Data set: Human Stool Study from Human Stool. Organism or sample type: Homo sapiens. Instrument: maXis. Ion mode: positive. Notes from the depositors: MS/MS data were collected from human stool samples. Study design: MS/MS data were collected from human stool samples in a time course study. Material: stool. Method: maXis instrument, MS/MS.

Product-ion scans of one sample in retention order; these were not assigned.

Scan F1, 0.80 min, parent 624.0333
strong (>30%): 622.0289
medium (5-30%): 540.0046 477.9898 558.0156 455.9852 475.9943
weak (<5%): 413.9761 624.0296 393.9682 415.9727 351.9665 331.9537 391.9690 289.9445

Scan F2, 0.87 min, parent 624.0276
strong (>30%): 622.0289
medium (5-30%): 540.0043 477.9891 558.0146
weak (<5%): 475.9930 393.9706 455.9847 413.9770 624.0298 541.0074

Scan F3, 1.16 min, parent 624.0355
strong (>30%): 622.0286
medium (5-30%): 540.0068 477.9904 558.0144
weak (<5%): 541.0118 475.9935 289.9407 455.9849 351.9557 393.9707 331.9553 415.9724

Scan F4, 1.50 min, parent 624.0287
strong (>30%): 622.0273
medium (5-30%): 540.0038 475.9928 477.9907 558.0129 393.9677
weak (<5%): 624.0292 455.9828 413.9778 415.9724

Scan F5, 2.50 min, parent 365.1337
strong (>30%): 365.1341
medium (5-30%): 170.9931 243.1009 201.0483 342.1587 154.9806 149.9906 343.2958 135.0853 301.2261 304.8629 187.0208 321.2507 306.1310 323.1954 183.1138 200.1192 239.1238 253.1559 317.2375 186.9830 325.2064 338.3528 139.9899 212.0284 163.0790 173.0453 363.3732

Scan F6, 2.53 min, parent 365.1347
strong (>30%): 365.1349
medium (5-30%): 166.0931 201.0003 225.0743 112.9832 179.0371 287.0083 360.1822 188.9667 233.1584 164.0936 185.0128 155.0325 173.0452 230.9960 149.0233 177.0029 180.9892 189.1279 210.0503 262.2046 107.0882 133.9787 177.0955 323.1846 243.0925 278.1041 303.0919

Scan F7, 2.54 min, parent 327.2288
strong (>30%): 325.2125
medium (5-30%): 107.0830 123.1228 53.8978 93.0709 115.9648 131.0849 183.0793 119.0784 177.0002 215.8924 219.1141 234.0698 141.0714 209.8228 215.9128 210.8868 172.0504 173.1472 250.2419 150.1245 177.9907 189.0104 216.8895 144.9914 229.2233 325.1210 95.0856

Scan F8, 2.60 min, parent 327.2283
strong (>30%): 327.2295
medium (5-30%): 325.2116 196.9756 285.2742 200.1111 280.0604 230.8667 105.0688 168.9824 105.0484 149.0214 283.2027 204.0075 191.0081 163.9943 147.0139 206.1110 320.9947 211.1497 149.1352 150.0220 214.9825 221.1200 233.1921 253.0487 259.2074 196.2077 248.0148

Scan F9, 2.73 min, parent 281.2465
strong (>30%): 149.0233
medium (5-30%): 150.0275 135.1154 121.0292 157.1136 167.1375 196.1379 115.9718 151.1478 111.0837 185.1323 112.9368 198.1838 123.1195 113.0995 175.1461 155.0907 171.1184 240.2769 119.0850 189.8768 212.0950 279.2556 116.9752 157.0239 243.0218 191.1813 197.1553

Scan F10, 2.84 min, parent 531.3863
strong (>30%): 531.3868
medium (5-30%): 420.2017 387.0663 344.7306 512.1930 428.1067 285.1296 368.2059 287.1100 373.2227 282.9587 295.0898 324.0077 206.8680 487.3324 529.2949 306.9982 313.9716 379.9971 428.1683 429.1890 201.0909 232.1614 265.1262 270.9514 460.8131 466.1366 107.0833

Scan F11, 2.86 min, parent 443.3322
strong (>30%): 443.3331
medium (5-30%): 327.2321 159.0130 337.3156 366.2477 164.1241 303.2100 441.3068 361.2095 199.0754 137.0982 209.0464 109.0980 261.0816 374.2452 114.0953 147.0717 147.1175 152.0280 336.1410 345.1768 156.1410 143.0807 209.1498 355.1154 165.0962 309.1541 337.2206

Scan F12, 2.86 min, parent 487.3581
strong (>30%): 487.3590
medium (5-30%): 327.2258 170.9949 351.2431 163.0132 373.2295 361.3077 160.9237 166.0626 340.3488 357.2011 156.0045 411.1156 158.9879 133.0991 387.3164 451.3507 214.9212 159.0305 427.1814 447.3737 198.0385 367.2222 379.1177 155.0144 203.0178 257.2620 91.0551

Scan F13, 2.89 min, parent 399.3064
strong (>30%): 399.3066
medium (5-30%): 338.3396 133.0716 357.1861 317.9676 319.7921 315.2054 152.9853 158.1069 164.9886 180.0228 232.1127 379.3063 281.1858 135.9648 269.1122 201.0203 117.9577 189.0096 147.1153 178.0678 215.0582 101.0733 115.9671 129.1298 211.1727 136.9912 215.0087

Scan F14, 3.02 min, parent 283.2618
strong (>30%): 134.0961 192.8714
medium (5-30%): 228.8905 210.8831 201.1218 215.8940 202.8614 131.0864 159.1208 183.1147 148.1125 115.9629 230.8656 240.2701 208.1019 135.1171 211.1373 199.8740 210.1359 242.1651 139.1095 145.1190 125.0849 169.1248 216.8905 177.1645 121.0978 238.8820

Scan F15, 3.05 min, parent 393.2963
strong (>30%): 149.0241
medium (5-30%): 173.0118 349.2329 143.0000 121.0629 133.9927 155.0463 111.0857 391.2642 134.0986 112.9939 121.0301 152.9879 257.0887 140.9890 199.0272 325.2145 131.0025 233.8878 198.9964 207.0681 349.1938 110.9788 145.9938 346.3045 216.9836 194.8653 236.2405

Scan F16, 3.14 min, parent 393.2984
strong (>30%): 173.0112 174.9904 149.0219 184.9866 189.0069 167.0371 313.1669 185.0112 158.9976 170.9958 199.0278 145.0142 199.0049 187.0262 116.9709
medium (5-30%): 152.9948 157.0157 331.1754 209.0822 141.0238 98.9613 116.9829 140.9930 142.9999 181.0479 126.9699 98.9738 153.0206

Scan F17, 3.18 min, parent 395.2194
strong (>30%): 173.0107 158.9951 174.9901 189.0072 170.9953 184.9834 198.9991 160.9893 176.9842 156.9791 313.1662 331.1781 177.0027 185.0100 139.9999 187.0249 131.0023 153.0195
medium (5-30%): 155.0146 349.1866 191.0037 217.0341 116.9769 209.0797 186.9850 187.0073 213.0384 203.0176

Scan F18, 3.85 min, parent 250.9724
strong (>30%): 115.9606 133.9730
medium (5-30%): 113.9611 167.9256 117.9571 220.8070 179.9831 97.9968 203.9361 180.8855 115.9330 185.9315 199.8753 186.1254 135.8747 190.9151 113.9872 243.8746 154.9783 208.8861 216.8697 59.9176 92.9006 206.9140 239.0754 100.9656 191.9436 209.8954

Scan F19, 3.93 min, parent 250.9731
strong (>30%): 115.9596
medium (5-30%): 133.9709 113.9660 149.9034 226.9514 179.9723 114.9671 227.9690 132.9708 167.8633 172.9254 225.0598 195.9157 199.0217 222.9030 207.0511 208.9374 204.0900 210.9448 165.9194 152.9535 167.9259 149.0625 203.8832 118.0679 164.0683 208.0849 141.0293

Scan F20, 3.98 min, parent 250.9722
strong (>30%): 115.9604 133.9682
medium (5-30%): 113.9651 117.9600 97.9926 151.9777 186.9302 188.8771 116.9577 190.9178 102.8538 168.9442 196.9187 245.9596 116.0058 157.8773 158.9306 114.9690 167.9098 230.9547 165.0093 207.8729 174.8968 145.8956 180.8829 197.8878 156.8824 159.9873

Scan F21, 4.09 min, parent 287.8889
strong (>30%): 190.8733 172.8599 208.8817 226.8933 200.8677
medium (5-30%): 113.9621 225.8987 128.8723 198.8779 219.9070 134.9630 171.8659 214.8887 162.8802 266.9128 189.1285 210.8901 143.8834 180.8882 179.0430 188.8759 220.9281 231.1693 142.0746 156.8717 207.8809 202.8725 219.1472

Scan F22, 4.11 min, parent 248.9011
strong (>30%): 115.9612 133.9704
medium (5-30%): 113.9646 174.8967 203.9369 123.1187 219.9573 167.8635 211.9105 162.9248 194.1477 177.9224 134.9657 171.0670 200.0806 224.9288 135.0789 230.8129 181.0434 182.9339 189.9222 208.8802 186.9508 204.9317 145.0159 163.8904 192.9121 229.8656

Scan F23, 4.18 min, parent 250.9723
strong (>30%): 115.9594 133.9691
medium (5-30%): 113.9674 170.9540 116.9562 152.9493 151.9845 99.9853 117.9622 216.9370 190.9398 133.9929 71.9182 137.9703 230.0233 231.1239 135.9906 180.9123 224.8900 208.9404 118.0015 179.9244 125.9224 193.1241 98.9604 174.8962 188.9665 153.9213

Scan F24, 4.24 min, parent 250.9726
strong (>30%): 115.9608 133.9703
medium (5-30%): 97.9913 113.9654 177.9134 117.9586 116.9611 178.9245 236.8829 180.9417 192.9088 173.8731 156.9858 115.9994 183.0172 112.9016 170.9759 188.9718 150.9762 193.9316 195.9103 198.9378 90.9207 167.9136 176.9366 196.9215 201.8732 185.9261

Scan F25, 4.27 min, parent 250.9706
strong (>30%): 115.9600
medium (5-30%): 133.9702 113.9635 117.9607 168.9205 116.9584 163.0364 185.9254 117.9968 212.9417 167.9449 99.9873 134.9694 131.9831 158.9121 180.9578 199.8669 203.9851 145.0182 216.1882 150.9340 152.9467 174.9441 175.0230 211.0345 220.8838 147.0793 155.0380

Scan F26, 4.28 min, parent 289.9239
strong (>30%): 115.9600
medium (5-30%): 133.9703 227.9541 128.8772 190.8708 200.8685 174.9043 219.8933 208.9491 209.9428 113.9641 183.0306 157.8898 201.8897 137.9727 172.8650 218.8619 252.8753 131.0821 226.8971 239.8890 206.0114 105.9878 153.9484 263.9013 152.9471 210.9277 170.9617

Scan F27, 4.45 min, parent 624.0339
strong (>30%): 622.0294
medium (5-30%): 540.0050 477.9890 393.9694 558.0143
weak (<5%): 455.9868 624.0329 475.9978 413.9725 353.9537 622.1302

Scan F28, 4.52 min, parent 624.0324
strong (>30%): 622.0294
medium (5-30%): 540.0056 477.9877 558.0115 455.9852 475.9955
weak (<5%): 413.9740 393.9678 624.0353

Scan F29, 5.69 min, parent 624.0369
strong (>30%): 622.0301
medium (5-30%): 540.0056 475.9934 289.9452 477.9916 393.9721 413.9744 558.0175
weak (<5%): 331.9515 455.9852 351.9617 624.0355

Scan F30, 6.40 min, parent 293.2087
strong (>30%): 115.9651 117.9619
medium (5-30%): 229.9592 133.9737 165.0146 231.9560 109.1088 145.0638 191.9466 100.9677 133.1038 249.2441 191.1406 123.0837 147.1156 107.0855 135.9704 145.0375 236.1006 275.2057 139.0709 167.9589 179.1389 279.1936 210.8673 281.8671 121.9615 195.9689
